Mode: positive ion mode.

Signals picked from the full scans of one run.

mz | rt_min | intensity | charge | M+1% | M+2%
111.985 | 8.60 | 2.3e1 | - | - | -
114.973 | 8.61 | 1.3e1 | - | - | -
186.959 | 8.62 | 3.8e1 | - | - | -
145.931 | 8.62 | 1.6e1 | - | - | -
117.963 | 8.63 | 1.5e1 | - | - | -
171.992 | 8.63 | 1.3e1 | - | - | -
111.980 | 8.63 | 2.4e1 | - | - | -
130.968 | 8.64 | 5.8e1 | - | - | -
241.884 | 8.64 | 1.9e1 | - | - | -
169.979 | 8.64 | 1.6e1 | - | - | -
130.009 | 8.65 | 1.0e1 | - | - | -
265.103 | 8.66 | 1.6e1 | - | - | -
303.890 | 8.67 | 1.2e1 | - | - | -
117.937 | 8.67 | 1.0e1 | - | - | -
141.000 | 8.68 | 1.0e1 | - | - | -
184.984 | 8.70 | 1.4e1 | - | - | -
171.995 | 8.71 | 1.1e1 | - | - | -
139.023 | 8.72 | 1.3e1 | - | - | -
141.961 | 8.73 | 4.7e1 | - | - | -
115.967 | 8.73 | 2.0e1 | - | - | -
100.508 | 8.74 | 2.3e1 | - | - | -
139.990 | 8.74 | 2.1e1 | - | - | -
112.517 | 8.76 | 1.2e1 | - | - | -
241.882 | 8.76 | 1.1e1 | - | - | -
159.966 | 8.77 | 1.5e1 | - | - | -
113.015 | 8.79 | 1.2e1 | - | - | -
111.985 | 8.80 | 2.9e1 | - | - | -
165.986 | 8.80 | 9.7e0 | - | - | -
156.965 | 8.81 | 9.1e0 | - | - | -
186.958 | 8.82 | 4.9e1 | - | - | -
158.002 | 8.82 | 1.6e1 | - | - | -
117.937 | 8.83 | 1.0e1 | - | - | -
154.995 | 8.85 | 1.5e1 | - | - | -
115.968 | 8.86 | 1.9e1 | - | - | -
241.885 | 8.89 | 1.4e1 | - | - | -
154.989 | 8.90 | 2.2e1 | - | - | -
182.981 | 8.90 | 1.6e1 | - | - | -
156.969 | 8.90 | 1.1e1 | - | - | -
100.012 | 8.90 | 9.1e0 | - | - | -
184.984 | 8.93 | 2.1e1 | - | - | -
111.519 | 8.96 | 1.6e1 | - | - | -
114.970 | 8.97 | 1.3e1 | - | - | -
158.006 | 8.98 | 1.5e1 | - | - | -
139.991 | 8.99 | 2.0e1 | - | - | -
110.018 | 9.00 | 2.5e1 | - | - | -
112.961 | 9.00 | 1.4e1 | - | - | -
139.026 | 9.01 | 1.0e1 | - | - | -
111.983 | 9.01 | 1.7e1 | - | - | -
241.886 | 9.04 | 1.6e1 | - | - | -
267.118 | 9.07 | 1.8e1 | - | - | -
425.142 | 9.07 | 1.6e1 | - | - | -
143.963 | 9.07 | 1.4e1 | - | - | -
117.936 | 9.07 | 9.7e0 | - | - | -
121.064 | 9.08 | 3.0e1 | - | - | -
105.071 | 9.10 | 4.4e1 | - | - | -
404.200 | 9.10 | 2.4e1 | - | - | -
141.961 | 9.11 | 4.6e1 | - | - | -
158.003 | 9.11 | 1.5e1 | - | - | -
176.977 | 9.11 | 1.1e1 | - | - | -
141.963 | 9.12 | 3.8e1 | - | - | -
115.967 | 9.13 | 2.7e1 | - | - | -
425.135 | 9.13 | 1.6e1 | - | - | -
112.515 | 9.13 | 1.1e1 | - | - | -
182.981 | 9.14 | 1.5e1 | - | - | -
143.960 | 9.15 | 1.4e1 | - | - | -
153.986 | 9.15 | 1.0e1 | - | - | -
241.886 | 9.16 | 1.5e1 | - | - | -
141.001 | 9.16 | 9.1e0 | - | - | -
115.964 | 9.17 | 2.8e1 | - | - | -
486.091 | 9.17 | 1.1e1 | - | - | -
111.984 | 9.18 | 2.1e1 | - | - | -
159.965 | 9.18 | 1.1e1 | - | - | -
114.971 | 9.18 | 1.1e1 | - | - | -
433.245 | 9.20 | 5.7e1 | - | - | -
474.248 | 9.20 | 2.1e1 | - | - | -
488.241 | 9.20 | 9.1e0 | - | - | -
139.989 | 9.22 | 2.9e1 | - | - | -
117.959 | 9.22 | 1.0e1 | - | - | -
156.967 | 9.22 | 9.1e0 | - | - | -
111.518 | 9.23 | 1.8e1 | - | - | -
100.011 | 9.23 | 9.8e0 | - | - | -
111.988 | 9.23 | 1.8e1 | - | - | -
171.994 | 9.23 | 1.3e1 | - | - | -
130.010 | 9.29 | 1.2e1 | - | - | -
158.004 | 9.29 | 1.2e1 | - | - | -
117.961 | 9.29 | 1.0e1 | - | - | -
140.995 | 9.33 | 1.1e1 | - | - | -
139.992 | 9.34 | 2.1e1 | - | - | -
184.989 | 9.35 | 1.5e1 | - | - | -
128.950 | 9.37 | 3.5e1 | - | - | -
154.990 | 9.37 | 2.4e1 | - | - | -
171.997 | 9.39 | 1.2e1 | - | - | -
149.955 | 9.40 | 9.1e0 | - | - | -
113.017 | 9.41 | 1.0e1 | - | - | -
141.962 | 9.47 | 3.9e1 | - | - | -
169.979 | 9.47 | 2.0e1 | - | - | -
140.998 | 9.47 | 1.3e1 | - | - | -
145.928 | 9.49 | 1.3e1 | - | - | -
112.515 | 9.49 | 1.1e1 | - | - | -
139.990 | 9.50 | 2.4e1 | - | - | -
171.998 | 9.50 | 1.8e1 | - | - | -
184.980 | 9.50 | 1.2e1 | - | - | -
186.958 | 9.51 | 4.3e1 | - | - | -
241.890 | 9.52 | 1.8e1 | - | - | -
275.198 | 9.53 | 1.0e1 | - | - | -
140.993 | 9.53 | 9.7e0 | - | - | -
159.970 | 9.54 | 1.0e1 | - | - | -
112.959 | 9.56 | 1.4e1 | - | - | -
143.957 | 9.56 | 1.3e1 | - | - | -
111.519 | 9.59 | 1.6e1 | - | - | -
303.883 | 9.60 | 1.0e1 | - | - | -
241.885 | 9.61 | 1.6e1 | - | - | -
165.987 | 9.61 | 1.1e1 | - | - | -
128.954 | 9.62 | 4.6e1 | - | - | -
130.011 | 9.63 | 1.1e1 | - | - | -
112.518 | 9.64 | 1.2e1 | - | - | -
130.971 | 9.65 | 3.9e1 | - | - | -
111.982 | 9.67 | 2.0e1 | - | - | -
113.015 | 9.67 | 1.1e1 | - | - | -
943.693 | 9.67 | 1.1e1 | - | - | -
241.889 | 9.68 | 1.8e1 | - | - | -
115.963 | 9.68 | 1.8e1 | - | - | -
159.967 | 9.68 | 1.5e1 | - | - | -
1191.115 | 9.68 | 1.0e1 | - | - | -
156.966 | 9.71 | 1.3e1 | - | - | -
1179.132 | 9.72 | 1.0e1 | 2 | 80 | -
186.957 | 9.73 | 4.3e1 | - | - | -
128.952 | 9.74 | 4.7e1 | - | - | -
114.968 | 9.74 | 1.2e1 | - | - | -
258.882 | 9.74 | 1.0e1 | - | - | -
117.960 | 9.74 | 9.1e0 | - | - | -
943.506 | 9.74 | 9.1e0 | 1 | 67 | -
158.003 | 9.76 | 1.2e1 | - | - | -
112.959 | 9.76 | 1.1e1 | - | - | -
159.964 | 9.77 | 1.4e1 | - | - | -
111.518 | 9.80 | 2.1e1 | - | - | -
141.960 | 9.81 | 4.8e1 | - | - | -
171.994 | 9.81 | 9.1e0 | - | - | -
1191.645 | 9.83 | 9.1e0 | - | - | -
139.990 | 9.84 | 2.5e1 | - | - | -
112.515 | 9.85 | 9.7e0 | - | - | -
111.985 | 9.86 | 1.7e1 | - | - | -
159.965 | 9.87 | 1.6e1 | - | - | -
169.975 | 9.88 | 1.3e1 | - | - | -
156.965 | 9.88 | 1.2e1 | - | - | -
158.001 | 9.89 | 1.3e1 | - | - | -
139.026 | 9.90 | 9.1e0 | - | - | -
111.520 | 9.93 | 2.1e1 | - | - | -
110.018 | 9.94 | 3.5e1 | - | - | -
186.957 | 9.95 | 3.5e1 | - | - | -
169.982 | 9.95 | 1.6e1 | - | - | -
140.993 | 9.96 | 1.3e1 | - | - | -
112.961 | 9.97 | 1.6e1 | - | - | -
143.957 | 9.99 | 1.1e1 | - | - | -
141.992 | 10.00 | 1.3e1 | - | - | -
241.887 | 10.01 | 1.8e1 | - | - | -
460.268 | 10.02 | 2.9e1 | - | - | -
130.967 | 10.03 | 3.8e1 | - | - | -
184.985 | 10.04 | 1.3e1 | - | - | -
186.961 | 10.05 | 3.6e1 | - | - | -
141.962 | 10.06 | 3.6e1 | - | - | -
113.018 | 10.06 | 1.3e1 | - | - | -
140.998 | 10.07 | 1.0e1 | - | - | -
112.516 | 10.08 | 1.4e1 | - | - | -
318.295 | 10.08 | 1.2e1 | - | - | -
112.957 | 10.09 | 1.1e1 | - | - | -
182.986 | 10.10 | 1.2e1 | - | - | -
139.987 | 10.11 | 2.6e1 | - | - | -
115.962 | 10.12 | 2.2e1 | - | - | -
184.986 | 10.12 | 1.6e1 | - | - | -
117.959 | 10.12 | 1.0e1 | - | - | -
186.957 | 10.13 | 2.8e1 | - | - | -
236.945 | 10.13 | 1.2e1 | - | - | -
111.985 | 10.16 | 2.1e1 | - | - | -
100.508 | 10.18 | 2.9e1 | - | - | -
143.960 | 10.18 | 2.0e1 | - | - | -
415.213 | 10.18 | 1.2e1 | - | - | -
115.965 | 10.19 | 2.4e1 | - | - | -
141.961 | 10.20 | 4.6e1 | - | - | -
460.265 | 10.20 | 2.2e1 | - | - | -
182.984 | 10.21 | 1.8e1 | - | - | -
318.299 | 10.21 | 1.0e1 | - | - | -
700.350 | 10.22 | 4.1e1 | 1 | 58 | -
139.989 | 10.22 | 3.1e1 | - | - | -
346.298 | 10.22 | 1.4e1 | - | - | -
732.290 | 10.22 | 9.1e0 | - | - | -
128.952 | 10.22 | 4.4e1 | - | - | -
367.148 | 10.22 | 2.8e1 | - | - | -
154.989 | 10.22 | 1.7e1 | - | - | -
335.263 | 10.23 | 2.1e1 | - | - | -
730.291 | 10.24 | 3.7e1 | - | - | -
731.285 | 10.24 | 2.3e1 | - | - | -
368.150 | 10.24 | 1.4e1 | - | - | -
367.643 | 10.24 | 1.3e1 | - | - | -
569.246 | 10.24 | 1.0e1 | - | - | -
659.356 | 10.25 | 3.6e1 | - | - | -
186.960 | 10.26 | 3.4e1 | - | - | -
366.645 | 10.26 | 1.1e1 | - | - | -
169.980 | 10.27 | 1.9e1 | - | - | -
354.275 | 10.28 | 2.0e1 | - | - | -
368.136 | 10.28 | 1.2e1 | - | - | -
141.960 | 10.31 | 4.5e1 | - | - | -
660.362 | 10.31 | 1.3e1 | - | - | -
154.992 | 10.32 | 2.1e1 | - | - | -
112.518 | 10.32 | 1.4e1 | - | - | -
130.968 | 10.35 | 3.8e1 | - | - | -
115.966 | 10.35 | 2.3e1 | - | - | -
143.957 | 10.35 | 2.1e1 | - | - | -
360.325 | 10.37 | 1.2e1 | - | - | -
114.970 | 10.38 | 9.1e0 | - | - | -
261.222 | 10.38 | 1.3e1 | - | - | -
677.356 | 10.38 | 1.2e1 | - | - | -
659.361 | 10.39 | 2.1e1 | - | - | -
186.958 | 10.40 | 3.4e1 | - | - | -
100.506 | 10.40 | 2.4e1 | - | - | -
540.310 | 10.40 | 1.3e1 | - | - | -
169.976 | 10.40 | 1.2e1 | - | - | -
498.321 | 10.40 | 1.1e1 | - | - | -
184.983 | 10.41 | 1.9e1 | - | - | -
117.960 | 10.41 | 1.2e1 | - | - | -
412.206 | 10.41 | 1.1e1 | - | - | -
143.961 | 10.41 | 1.1e1 | - | - | -
140.995 | 10.43 | 1.7e1 | - | - | -
571.241 | 10.44 | 9.1e0 | - | - | -
111.517 | 10.44 | 1.5e1 | - | - | -
141.963 | 10.46 | 4.3e1 | - | - | -
659.361 | 10.46 | 2.1e1 | - | - | -
366.146 | 10.47 | 1.4e1 | - | - | -
694.400 | 10.48 | 4.9e1 | - | - | -
367.642 | 10.48 | 1.9e1 | - | - | -
705.328 | 10.48 | 1.0e1 | - | - | -
730.281 | 10.49 | 4.4e1 | - | - | -
731.302 | 10.49 | 2.2e1 | - | - | -
659.357 | 10.49 | 1.4e1 | - | - | -
516.322 | 10.49 | 9.1e0 | - | - | -
139.990 | 10.50 | 2.9e1 | - | - | -
157.999 | 10.50 | 1.2e1 | - | - | -
143.960 | 10.51 | 2.1e1 | - | - | -
154.993 | 10.52 | 1.9e1 | - | - | -
112.957 | 10.53 | 1.2e1 | - | - | -
140.999 | 10.53 | 1.2e1 | - | - | -
165.988 | 10.54 | 1.1e1 | - | - | -
141.959 | 10.55 | 4.3e1 | - | - | -
115.963 | 10.55 | 1.9e1 | - | - | -
159.966 | 10.55 | 1.2e1 | - | - | -
110.018 | 10.56 | 3.2e1 | - | - | -
335.255 | 10.57 | 3.5e1 | - | - | -
595.286 | 10.57 | 1.5e1 | - | - | -
111.982 | 10.57 | 1.3e1 | - | - | -
158.001 | 10.58 | 9.1e0 | - | - | -
694.408 | 10.60 | 2.3e1 | - | - | -
100.510 | 10.60 | 2.2e1 | - | - | -
112.516 | 10.61 | 1.3e1 | - | - | -
730.277 | 10.62 | 2.2e1 | - | - | -
114.968 | 10.63 | 1.0e1 | - | - | -
143.963 | 10.64 | 1.9e1 | - | - | -
354.275 | 10.64 | 1.7e1 | - | - | -
130.966 | 10.66 | 2.8e1 | - | - | -
367.145 | 10.66 | 1.1e1 | - | - | -
700.368 | 10.69 | 1.6e1 | - | - | -
158.003 | 10.69 | 1.1e1 | - | - | -
112.960 | 10.70 | 1.4e1 | - | - | -
145.930 | 10.70 | 1.1e1 | - | - | -
140.997 | 10.71 | 1.4e1 | - | - | -
112.519 | 10.71 | 1.6e1 | - | - | -
117.961 | 10.71 | 1.3e1 | - | - | -
699.359 | 10.73 | 4.4e1 | - | - | -
115.966 | 10.74 | 2.1e1 | - | - | -
111.982 | 10.74 | 1.3e1 | - | - | -
114.970 | 10.76 | 1.0e1 | - | - | -
258.898 | 10.76 | 9.1e0 | - | - | -
171.994 | 10.77 | 9.1e0 | - | - | -
111.985 | 10.79 | 1.6e1 | - | - | -
156.992 | 10.80 | 1.1e1 | - | - | -
476.280 | 10.82 | 4.1e1 | - | - | -
519.326 | 10.83 | 3.2e1 | - | - | -
241.888 | 10.84 | 2.0e1 | - | - | -
169.978 | 10.87 | 1.4e1 | - | - | -
141.963 | 10.88 | 4.8e1 | - | - | -
184.985 | 10.88 | 2.9e1 | - | - | -
128.953 | 10.90 | 4.1e1 | - | - | -
494.327 | 10.91 | 1.0e1 | - | - | -
141.959 | 10.92 | 4.7e1 | 1 | 13 | -
182.980 | 10.93 | 1.7e1 | - | - | -
111.520 | 10.94 | 2.5e1 | - | - | -
158.007 | 10.95 | 1.3e1 | - | - | -
112.963 | 10.95 | 1.2e1 | - | - | -
101.070 | 10.96 | 1.1e1 | - | - | -
140.996 | 10.97 | 1.5e1 | - | - | -
100.012 | 10.98 | 1.1e1 | - | - | -
154.992 | 10.99 | 1.5e1 | - | - | -
110.018 | 11.00 | 3.3e1 | - | - | -
153.976 | 11.01 | 1.0e1 | - | - | -
139.991 | 11.03 | 4.3e1 | - | - | -
141.963 | 11.04 | 4.2e1 | - | - | -
115.966 | 11.04 | 2.4e1 | - | - | -
186.963 | 11.05 | 3.3e1 | - | - | -
558.172 | 11.06 | 1.8e1 | - | - | -
559.167 | 11.06 | 1.3e1 | - | - | -
169.982 | 11.06 | 9.1e0 | - | - | -
487.240 | 11.07 | 4.1e1 | - | - | -
469.231 | 11.07 | 2.3e1 | - | - | -
506.260 | 11.07 | 1.2e1 | - | - | -
143.959 | 11.08 | 2.5e1 | - | - | -
528.235 | 11.08 | 1.6e1 | - | - | -
487.248 | 11.09 | 3.7e1 | - | - | -
184.986 | 11.09 | 2.6e1 | - | - | -
112.960 | 11.09 | 1.3e1 | - | - | -
130.966 | 11.10 | 2.6e1 | - | - | -
505.261 | 11.14 | 4.2e1 | - | - | -
1357.723 | 11.14 | 1.0e1 | - | - | -
337.270 | 11.15 | 2.4e1 | - | - | -
111.518 | 11.15 | 2.0e1 | - | - | -
338.279 | 11.15 | 1.2e1 | - | - | -
100.013 | 11.15 | 1.0e1 | - | - | -
480.307 | 11.15 | 1.0e1 | - | - | -
139.990 | 11.16 | 2.9e1 | - | - | -
1019.040 | 11.16 | 1.1e1 | - | - | -
223.983 | 11.16 | 9.9e0 | - | - | -
1352.389 | 11.16 | 9.1e0 | - | - | -
527.238 | 11.17 | 3.4e1 | - | - | -
619.260 | 11.17 | 1.2e1 | - | - | -
112.516 | 11.18 | 1.7e1 | - | - | -
542.328 | 11.19 | 2.1e1 | - | - | -
141.964 | 11.20 | 4.4e1 | - | - | -
505.251 | 11.20 | 3.4e1 | - | - | -
1352.727 | 11.20 | 9.9e0 | - | - | -
186.956 | 11.21 | 2.9e1 | - | - | -
111.521 | 11.21 | 2.4e1 | - | - | -
506.265 | 11.21 | 1.1e1 | - | - | -
1353.058 | 11.21 | 9.1e0 | - | - | -
149.028 | 11.22 | 1.1e1 | - | - | -
101.070 | 11.22 | 9.9e0 | - | - | -
113.964 | 11.24 | 4.8e1 | - | - | -
580.280 | 11.25 | 2.6e1 | - | - | -
636.203 | 11.26 | 1.0e1 | - | - | -
601.259 | 11.26 | 2.6e1 | - | - | -
169.979 | 11.26 | 1.1e1 | - | - | -
569.243 | 11.26 | 1.1e1 | - | - | -
165.987 | 11.26 | 1.0e1 | - | - | -
528.246 | 11.27 | 1.3e1 | - | - | -
497.303 | 11.28 | 3.0e1 | - | - | -
261.220 | 11.28 | 2.4e1 | - | - | -
158.003 | 11.28 | 1.2e1 | - | - | -
354.270 | 11.29 | 2.2e1 | - | - | -
154.990 | 11.29 | 1.7e1 | - | - | -
139.989 | 11.30 | 3.3e1 | - | - | -
1352.754 | 11.30 | 1.1e1 | - | - | -
619.246 | 11.30 | 1.0e1 | - | - | -
159.969 | 11.30 | 9.1e0 | - | - | -
337.274 | 11.31 | 2.9e1 | - | - | -
111.520 | 11.31 | 2.5e1 | - | - | -
111.983 | 11.32 | 1.3e1 | - | - | -
184.983 | 11.35 | 2.1e1 | - | - | -
497.303 | 11.36 | 2.4e1 | - | - | -
112.518 | 11.36 | 1.5e1 | - | - | -
140.999 | 11.36 | 1.3e1 | - | - | -
241.891 | 11.37 | 1.2e1 | - | - | -
130.970 | 11.37 | 2.5e1 | - | - | -
537.308 | 11.39 | 4.5e1 | - | - | -
141.960 | 11.39 | 4.3e1 | - | - | -
460.268 | 11.39 | 1.7e1 | - | - | -
633.208 | 11.40 | 1.4e1 | - | - | -
117.960 | 11.40 | 1.1e1 | - | - | -
558.157 | 11.40 | 1.0e1 | - | - | -
139.989 | 11.41 | 3.1e1 | - | - | -
145.954 | 11.41 | 1.3e1 | - | - | -
568.230 | 11.42 | 1.1e1 | - | - | -
469.232 | 11.42 | 3.3e1 | - | - | -
186.960 | 11.42 | 2.9e1 | - | - | -
287.629 | 11.42 | 1.2e1 | - | - | -
619.239 | 11.42 | 1.1e1 | - | - | -
530.257 | 11.42 | 1.0e1 | - | - | -
113.014 | 11.43 | 1.4e1 | - | - | -
452.243 | 11.44 | 2.8e1 | - | - | -
261.220 | 11.44 | 1.6e1 | - | - | -
522.737 | 11.44 | 1.1e1 | - | - | -
637.200 | 11.44 | 9.1e0 | - | - | -
145.958 | 11.45 | 1.0e1 | - | - | -
333.241 | 11.46 | 3.7e1 | - | - | -
507.278 | 11.46 | 2.8e1 | - | - | -
241.882 | 11.46 | 1.8e1 | - | - | -
601.254 | 11.46 | 1.7e1 | - | - | -
182.970 | 11.46 | 1.5e1 | - | - | -
182.974 | 11.47 | 2.0e1 | - | - | -
489.261 | 11.47 | 1.9e1 | - | - | -
117.965 | 11.47 | 9.8e0 | - | - | -
139.991 | 11.48 | 3.4e1 | - | - | -
500.268 | 11.48 | 1.2e1 | - | - | -
309.199 | 11.48 | 9.1e0 | - | - | -
101.070 | 11.49 | 1.5e1 | - | - | -
262.228 | 11.50 | 1.5e1 | - | - | -
165.987 | 11.50 | 1.2e1 | - | - | -
158.006 | 11.50 | 9.5e0 | - | - | -
532.350 | 11.51 | 3.5e1 | - | - | -
529.245 | 11.51 | 2.9e1 | - | - | -
543.283 | 11.51 | 1.6e1 | - | - | -
571.238 | 11.51 | 1.5e1 | - | - | -
533.342 | 11.51 | 1.4e1 | - | - | -
505.246 | 11.51 | 1.4e1 | - | - | -
